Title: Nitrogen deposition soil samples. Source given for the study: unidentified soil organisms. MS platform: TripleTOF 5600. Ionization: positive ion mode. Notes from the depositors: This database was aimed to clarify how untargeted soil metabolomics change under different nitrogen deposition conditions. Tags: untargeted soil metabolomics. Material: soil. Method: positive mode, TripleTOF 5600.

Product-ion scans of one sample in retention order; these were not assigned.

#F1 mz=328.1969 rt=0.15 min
Ion m/z,Rel. Int.
45.041,33
46.075,5
73.035,28
84.969,3
89.065,41
98.991,100
133.098,38
134.946,17
220.874,5
283.189,64

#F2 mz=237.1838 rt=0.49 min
Ion m/z,Rel. Int.
77.040,29
132.909,14
133.029,25
136.921,18
149.023,60
149.906,12
163.039,100
165.903,27
177.915,13
195.912,34

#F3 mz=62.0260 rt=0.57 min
Ion m/z,Rel. Int.
40.026,4
40.990,13
42.037,15
49.989,100
50.991,8
55.515,2

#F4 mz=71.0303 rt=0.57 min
Ion m/z,Rel. Int.
40.024,6
40.991,24
41.033,8
41.992,5
42.037,25
42.047,7
49.990,100
50.990,4
55.515,4
60.513,12

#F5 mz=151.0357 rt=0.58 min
Ion m/z,Rel. Int.
66.022,24
68.984,100
82.015,3
86.994,4
96.989,4
110.010,34
114.989,5
128.018,3

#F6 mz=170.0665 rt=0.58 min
Ion m/z,Rel. Int.
66.021,13
68.983,100
70.981,3
84.962,5
85.031,3
86.993,36
87.955,4
110.009,21
111.009,3
129.037,4

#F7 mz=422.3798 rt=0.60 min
Ion m/z,Rel. Int.
84.960,13
140.918,32
170.925,20
198.946,18
214.919,100
215.920,5
216.910,2
232.928,8
328.895,3
344.881,28

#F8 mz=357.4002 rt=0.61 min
Ion m/z,Rel. Int.
84.960,16
96.928,4
140.915,71
158.927,7
170.927,41
198.937,18
214.917,100
344.868,14

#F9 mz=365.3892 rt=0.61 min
Ion m/z,Rel. Int.
84.961,16
96.925,4
140.917,45
170.928,17
186.924,3
214.917,100
215.916,2
232.923,4
344.875,25

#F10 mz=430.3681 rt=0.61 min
Ion m/z,Rel. Int.
84.960,7
140.916,23
158.927,2
170.928,19
214.916,100
232.927,4
254.896,3
270.876,3
344.879,30

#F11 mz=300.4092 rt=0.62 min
Ion m/z,Rel. Int.
84.960,43
96.928,12
140.918,100
142.926,6
158.934,6
170.928,27
186.922,4
198.940,26
199.943,13
214.919,84

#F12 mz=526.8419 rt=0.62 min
Ion m/z,Rel. Int.
214.919,100
282.908,63
344.864,29
344.874,26
347.090,23
365.102,36
458.869,27
474.850,20
478.830,27
526.843,64

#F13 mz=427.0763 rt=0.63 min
Ion m/z,Rel. Int.
98.976,30
158.996,24
170.998,23
182.997,53
201.007,31
243.017,77
261.029,100
321.050,25
381.071,62
427.077,65

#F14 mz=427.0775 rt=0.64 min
Ion m/z,Rel. Int.
98.976,46
158.997,37
170.997,28
182.997,73
201.007,27
243.018,88
261.028,100
321.051,23
381.072,62
427.076,67

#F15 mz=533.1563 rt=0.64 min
Ion m/z,Rel. Int.
158.997,10
182.035,15
191.039,18
219.018,11
261.030,18
272.066,23
281.071,43
362.099,100
381.072,25
441.088,10

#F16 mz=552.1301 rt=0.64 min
Ion m/z,Rel. Int.
149.992,21
180.002,54
201.007,22
210.013,24
231.016,19
240.023,38
270.034,28
291.039,49
381.071,73
552.127,100

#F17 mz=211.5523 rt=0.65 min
Ion m/z,Rel. Int.
56.967,8
68.966,13
69.034,6
73.029,8
85.028,11
97.029,7
98.976,100
110.976,22
158.997,21
170.995,7

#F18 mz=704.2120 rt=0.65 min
Ion m/z,Rel. Int.
182.033,4
191.039,7
200.043,4
272.066,15
281.070,26
362.097,100
381.068,8
441.095,4
533.154,43
533.657,11

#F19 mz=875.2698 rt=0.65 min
Ion m/z,Rel. Int.
272.064,5
281.071,14
360.961,3
362.096,100
365.106,12
443.125,3
533.153,74
533.657,19
704.216,17
704.710,6

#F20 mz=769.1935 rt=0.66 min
Ion m/z,Rel. Int.
243.015,7
261.028,18
321.049,8
365.105,17
381.069,32
427.077,61
441.091,25
501.116,4
603.155,3
723.186,100

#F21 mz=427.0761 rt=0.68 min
Ion m/z,Rel. Int.
98.976,54
158.996,35
170.998,33
182.997,68
201.008,36
243.018,100
261.028,88
321.051,28
381.064,77
427.073,52

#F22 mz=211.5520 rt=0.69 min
Ion m/z,Rel. Int.
56.967,9
68.965,11
69.033,12
71.954,12
85.028,16
94.980,8
97.028,10
98.974,100
110.974,18
158.995,14

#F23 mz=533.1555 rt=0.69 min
Ion m/z,Rel. Int.
182.037,13
191.039,16
200.043,12
219.021,10
261.028,15
272.064,20
281.069,42
321.050,11
362.097,100
381.071,18

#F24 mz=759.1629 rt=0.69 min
Ion m/z,Rel. Int.
243.020,14
261.028,20
321.054,5
381.072,59
417.048,70
441.083,11
441.100,17
552.133,6
723.189,100
759.158,49

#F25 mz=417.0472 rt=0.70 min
Ion m/z,Rel. Int.
98.976,72
140.985,20
158.995,58
170.996,41
182.995,59
201.005,25
243.016,100
261.025,63
321.048,51
381.071,67

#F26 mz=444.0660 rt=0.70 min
Ion m/z,Rel. Int.
98.975,31
158.997,48
170.995,28
182.995,40
201.006,20
243.020,52
261.028,53
282.011,22
381.068,20
444.067,100

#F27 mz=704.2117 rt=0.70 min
Ion m/z,Rel. Int.
145.050,9
163.061,12
191.041,10
272.064,14
281.064,15
325.118,9
360.152,12
362.096,100
533.156,80
533.651,21

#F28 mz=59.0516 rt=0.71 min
Ion m/z,Rel. Int.
41.041,6
42.014,7
43.021,100
44.026,3
53.006,5

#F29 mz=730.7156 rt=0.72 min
Ion m/z,Rel. Int.
85.030,80
163.064,84
261.039,24
325.114,27
360.152,100
381.063,44
417.045,85
723.170,41
723.196,61
723.231,25

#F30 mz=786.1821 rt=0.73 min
Ion m/z,Rel. Int.
261.033,14
282.018,4
381.075,11
441.087,4
443.136,3
444.067,100
723.158,3
723.179,13
723.232,3
786.176,24

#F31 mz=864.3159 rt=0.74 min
Ion m/z,Rel. Int.
145.052,23
163.061,22
204.085,11
289.089,14
325.115,100
343.125,32
360.146,26
487.167,12
505.165,20
522.201,50

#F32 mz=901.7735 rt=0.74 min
Ion m/z,Rel. Int.
145.050,30
163.063,21
325.113,48
360.150,100
362.096,24
365.102,5
533.143,26
704.207,7
759.164,8
760.176,23

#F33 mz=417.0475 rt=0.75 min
Ion m/z,Rel. Int.
98.976,60
158.996,45
170.997,27
182.996,91
201.005,40
243.017,100
261.026,69
321.049,42
381.071,48
417.049,38

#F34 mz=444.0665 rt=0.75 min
Ion m/z,Rel. Int.
98.977,43
158.998,51
170.997,18
182.998,46
201.006,25
243.016,54
261.027,67
282.013,17
381.073,24
444.063,100

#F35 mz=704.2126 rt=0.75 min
Ion m/z,Rel. Int.
145.050,22
163.059,27
281.075,19
325.108,26
326.115,39
360.149,45
361.152,29
362.096,100
362.147,31
533.154,51

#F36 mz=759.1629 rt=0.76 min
Ion m/z,Rel. Int.
243.023,6
261.027,16
321.047,6
365.104,28
381.071,35
417.045,31
441.103,11
603.137,8
723.179,100
759.172,27

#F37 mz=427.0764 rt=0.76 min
Ion m/z,Rel. Int.
98.976,49
158.996,23
170.999,43
182.999,56
201.008,23
243.017,100
261.029,80
321.049,20
381.074,42
427.080,67

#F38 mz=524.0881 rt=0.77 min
Ion m/z,Rel. Int.
84.962,4
146.050,3
158.997,3
182.084,31
200.997,9
243.020,17
261.028,43
272.065,15
381.060,17
444.060,100

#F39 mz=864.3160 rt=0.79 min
Ion m/z,Rel. Int.
127.036,11
145.050,22
163.059,62
204.089,30
325.110,100
343.124,39
487.174,14
505.157,12
522.177,51
522.205,66

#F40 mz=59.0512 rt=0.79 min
Ion m/z,Rel. Int.
42.013,15
43.020,100
51.996,6
53.002,8

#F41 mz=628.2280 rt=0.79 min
Ion m/z,Rel. Int.
85.032,22
127.034,19
145.049,39
163.061,100
269.092,28
286.108,35
286.124,17
325.118,68
343.140,19
360.154,52

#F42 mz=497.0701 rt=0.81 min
Ion m/z,Rel. Int.
98.977,13
183.002,16
201.010,19
243.019,53
261.029,39
282.014,11
381.058,13
381.081,15
444.062,100
444.090,29

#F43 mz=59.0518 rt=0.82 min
Ion m/z,Rel. Int.
41.043,2
42.012,18
43.020,100

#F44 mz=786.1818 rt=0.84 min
Ion m/z,Rel. Int.
170.997,3
243.028,3
261.027,8
321.057,3
381.068,4
444.065,100
723.154,13
723.207,2
786.180,34

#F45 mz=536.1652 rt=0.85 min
Ion m/z,Rel. Int.
147.065,35
207.036,10
248.986,9
281.054,100
326.965,41
341.027,20
444.060,14
503.112,21
519.150,32
536.163,26

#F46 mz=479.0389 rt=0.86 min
Ion m/z,Rel. Int.
98.976,14
158.995,6
196.949,9
201.011,3
220.943,39
256.961,19
261.026,11
298.989,26
316.984,41
479.039,100

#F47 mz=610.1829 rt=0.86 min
Ion m/z,Rel. Int.
73.047,7
147.065,17
221.088,6
267.003,31
281.051,34
355.072,100
356.069,8
400.989,6
415.041,9
610.178,60

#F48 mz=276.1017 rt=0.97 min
Ion m/z,Rel. Int.
58.067,4
82.031,20
84.961,21
141.014,43
166.986,14
185.000,30
185.063,57
200.082,82
200.094,82
244.078,100

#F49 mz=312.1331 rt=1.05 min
Ion m/z,Rel. Int.
46.065,3
75.044,8
180.086,12
191.057,10
206.939,20
208.083,56
225.114,14
280.102,100

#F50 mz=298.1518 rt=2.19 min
Ion m/z,Rel. Int.
136.063,74
151.047,24
177.037,31
194.066,100
195.085,45
206.070,14
224.089,15
266.086,95
280.131,37
282.056,19

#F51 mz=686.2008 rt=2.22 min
Ion m/z,Rel. Int.
223.089,10
268.989,15
341.025,8
343.025,17
355.066,17
357.071,19
429.084,14
431.081,35
476.997,15
686.210,100

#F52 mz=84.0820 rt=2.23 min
Ion m/z,Rel. Int.
41.041,36
42.037,100
43.056,9
53.005,4
68.052,4

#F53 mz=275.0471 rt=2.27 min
Ion m/z,Rel. Int.
84.963,21
140.921,12
166.066,16
193.080,19
194.082,52
211.086,18
214.917,9
226.071,9
229.081,28
275.045,100

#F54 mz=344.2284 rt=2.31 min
Ion m/z,Rel. Int.
45.037,30
89.061,77
98.986,14
130.879,9
133.087,70
177.115,22
221.143,15
251.005,13
327.199,100
327.219,19

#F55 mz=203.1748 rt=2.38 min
Ion m/z,Rel. Int.
46.067,41
56.968,17
71.953,17
77.043,17
84.961,100
95.083,27
101.953,62
105.075,17
111.984,16
171.024,38

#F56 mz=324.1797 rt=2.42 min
Ion m/z,Rel. Int.
46.069,100
72.936,2
80.050,7
84.964,14
87.045,5
149.021,75
160.989,9
205.082,4

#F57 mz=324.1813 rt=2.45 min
Ion m/z,Rel. Int.
46.068,100
149.023,55

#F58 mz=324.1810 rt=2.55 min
Ion m/z,Rel. Int.
43.020,2
46.068,100
115.074,4
121.030,6
149.023,58
279.092,8

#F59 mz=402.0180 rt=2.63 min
Ion m/z,Rel. Int.
132.102,100
190.966,9
304.048,3
322.068,12
402.019,43

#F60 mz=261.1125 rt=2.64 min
Ion m/z,Rel. Int.
128.064,55
129.070,45
153.073,29
154.078,31
157.065,100
158.072,40
159.083,35
173.096,31
185.060,41
215.109,100

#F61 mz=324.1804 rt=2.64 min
Ion m/z,Rel. Int.
46.068,100
84.960,10
132.105,3
149.022,32
151.041,4
205.088,8
208.068,2
279.095,6
324.182,7

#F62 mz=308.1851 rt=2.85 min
Ion m/z,Rel. Int.
46.068,35
80.049,21
84.963,25
91.056,17
98.977,24
101.060,15
143.088,22
210.077,26
210.085,100
290.059,51

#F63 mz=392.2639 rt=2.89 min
Ion m/z,Rel. Int.
43.024,2
58.066,2
84.958,2
87.045,73
114.092,2
149.025,14
150.028,3
306.232,18
357.068,3
392.263,100

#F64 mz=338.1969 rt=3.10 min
Ion m/z,Rel. Int.
45.933,4
46.068,100
67.059,10
85.071,11
101.062,9
131.086,14
243.095,18

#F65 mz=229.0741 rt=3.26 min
Ion m/z,Rel. Int.
56.967,35
77.037,20
84.960,86
96.997,25
111.013,16
119.084,19
128.057,13
183.068,39
197.070,60
229.074,100

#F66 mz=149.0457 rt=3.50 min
Ion m/z,Rel. Int.
61.013,5
65.041,34
71.033,6
73.048,23
75.027,27
93.034,11
115.003,51
121.029,17
133.014,100
149.047,6

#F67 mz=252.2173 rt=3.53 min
Ion m/z,Rel. Int.
46.068,100
114.954,11
172.995,9
173.939,6
188.973,10
189.971,21
205.999,25
207.164,5
207.990,6
224.102,8

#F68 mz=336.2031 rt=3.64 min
Ion m/z,Rel. Int.
46.068,100
59.048,2
69.037,8
130.161,11
159.067,7
191.111,6
230.075,2
230.888,7
336.199,37

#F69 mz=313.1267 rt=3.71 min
Ion m/z,Rel. Int.
69.037,5
89.060,1
149.026,5
209.080,26
213.073,17
252.193,7
313.131,100

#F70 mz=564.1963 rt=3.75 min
Ion m/z,Rel. Int.
165.053,21
367.978,17
367.996,35
368.989,47
369.014,18
383.007,43
399.007,35
414.987,50
462.968,100
480.969,84

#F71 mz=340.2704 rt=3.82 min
Ion m/z,Rel. Int.
46.068,100
89.059,25
89.065,9
91.054,12
111.012,10
133.094,15
133.104,11
177.107,13
193.116,5
295.210,95

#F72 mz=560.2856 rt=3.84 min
Ion m/z,Rel. Int.
183.117,25
193.101,9
229.122,100
243.104,15
247.132,25
297.139,22
463.233,14
507.184,16
507.237,22
525.250,18

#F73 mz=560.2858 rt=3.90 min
Ion m/z,Rel. Int.
181.101,15
201.087,18
211.111,33
229.121,100
229.142,31
261.106,16
279.125,18
297.138,22
507.236,22
543.246,17

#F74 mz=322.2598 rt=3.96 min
Ion m/z,Rel. Int.
45.039,3
46.067,4
72.083,6
105.070,4
132.101,22
132.905,4
202.890,17
230.215,64
234.078,4
322.256,100

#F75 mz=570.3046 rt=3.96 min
Ion m/z,Rel. Int.
46.068,15
101.058,5
175.116,7
177.053,13
225.092,15
229.132,30
324.180,71
333.104,9
570.306,100

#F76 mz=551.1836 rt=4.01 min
Ion m/z,Rel. Int.
133.066,19
167.069,10
222.081,22
264.081,9
293.080,10
305.036,14
325.107,17
427.218,16
515.155,13
551.176,100

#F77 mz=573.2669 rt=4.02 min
Ion m/z,Rel. Int.
181.100,31
183.117,49
187.109,31
193.100,21
211.112,35
229.124,100
247.129,29
267.091,22
449.198,19
495.202,71

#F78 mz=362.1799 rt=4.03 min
Ion m/z,Rel. Int.
155.068,22
155.108,4
173.088,14
345.152,100

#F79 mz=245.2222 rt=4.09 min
Ion m/z,Rel. Int.
46.069,53
72.939,90
102.950,16
113.964,100
115.039,23
116.962,21
128.950,36
141.068,21
155.003,23
185.948,16

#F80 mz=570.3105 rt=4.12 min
Ion m/z,Rel. Int.
46.067,42
143.087,30
147.043,22
185.070,17
193.104,9
208.116,36
229.118,28
261.110,10
324.177,100

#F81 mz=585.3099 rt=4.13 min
Ion m/z,Rel. Int.
199.114,56
215.105,44
229.123,100
243.100,56
261.109,46
279.115,65
299.126,78
489.220,31
507.238,62
525.256,58

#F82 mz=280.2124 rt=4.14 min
Ion m/z,Rel. Int.
46.069,34
57.074,4
93.034,5
94.036,3
121.031,6
122.038,5
149.026,97
150.028,100

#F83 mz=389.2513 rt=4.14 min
Ion m/z,Rel. Int.
153.012,23
207.035,14
315.046,100

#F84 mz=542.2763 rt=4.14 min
Ion m/z,Rel. Int.
183.116,34
211.110,30
215.107,39
229.121,100
243.099,68
261.113,55
299.131,31
489.234,36
507.234,57
542.270,55

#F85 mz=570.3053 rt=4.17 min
Ion m/z,Rel. Int.
46.070,12
121.061,1
177.091,2
324.181,29
570.307,100

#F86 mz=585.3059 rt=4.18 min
Ion m/z,Rel. Int.
211.108,37
215.105,40
229.122,100
243.103,84
261.112,73
279.126,38
299.127,56
489.225,56
507.244,52
525.253,33

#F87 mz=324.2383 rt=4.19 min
Ion m/z,Rel. Int.
46.067,100
57.072,3
80.051,23
91.057,8
115.076,9
139.074,10
143.078,16
149.025,40

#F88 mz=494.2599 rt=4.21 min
Ion m/z,Rel. Int.
46.071,14
69.034,4
80.049,9
133.102,6
137.061,23
191.093,7
246.121,16
494.263,100

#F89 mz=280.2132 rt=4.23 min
Ion m/z,Rel. Int.
41.042,4
46.069,13
65.044,5
121.026,7
149.024,100
150.028,89

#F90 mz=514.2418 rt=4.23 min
Ion m/z,Rel. Int.
183.121,11
229.129,100
236.168,25
497.224,83

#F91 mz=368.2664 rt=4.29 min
Ion m/z,Rel. Int.
46.068,100
91.058,39
101.061,66
107.046,34
227.064,25
248.911,78

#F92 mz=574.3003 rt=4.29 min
Ion m/z,Rel. Int.
183.117,20
229.122,100
243.107,29
279.158,32
293.135,27
299.132,33
507.246,24
533.233,23
539.245,33
574.299,50

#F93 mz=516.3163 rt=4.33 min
Ion m/z,Rel. Int.
91.053,21
145.100,39
255.208,70
319.213,29
319.233,68
337.230,100
337.246,80
378.156,42
463.277,35
499.250,24

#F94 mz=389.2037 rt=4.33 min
Ion m/z,Rel. Int.
46.070,17
71.019,11
111.046,7
147.076,15
356.071,100
371.149,48
371.224,12
389.205,80

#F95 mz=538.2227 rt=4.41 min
Ion m/z,Rel. Int.
147.067,26
209.082,41
223.070,31
251.095,21
281.051,72
282.059,33
283.047,100
505.096,28
505.123,24
521.137,28

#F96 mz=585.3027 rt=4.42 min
Ion m/z,Rel. Int.
229.124,100
247.135,14
261.117,13
299.132,15
411.212,16
461.233,25
507.232,48
525.233,31
525.258,38
585.300,21

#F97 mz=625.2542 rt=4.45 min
Ion m/z,Rel. Int.
121.064,7
263.071,7
308.071,55
325.097,13
351.086,64
488.145,7
488.172,70
488.195,7
494.298,7
625.247,100

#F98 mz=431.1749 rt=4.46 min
Ion m/z,Rel. Int.
98.986,25
99.046,15
103.055,26
133.063,32
137.062,24
193.083,91
215.071,100
261.173,16
307.100,58
321.109,63

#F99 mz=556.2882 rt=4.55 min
Ion m/z,Rel. Int.
197.092,34
201.096,33
229.122,95
243.102,58
275.128,43
293.140,30
299.130,100
443.215,31
539.245,39
556.289,48

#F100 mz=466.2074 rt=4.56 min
Ion m/z,Rel. Int.
123.118,5
145.100,5
162.063,3
162.072,5
220.067,12
297.075,100
299.087,22
329.106,11
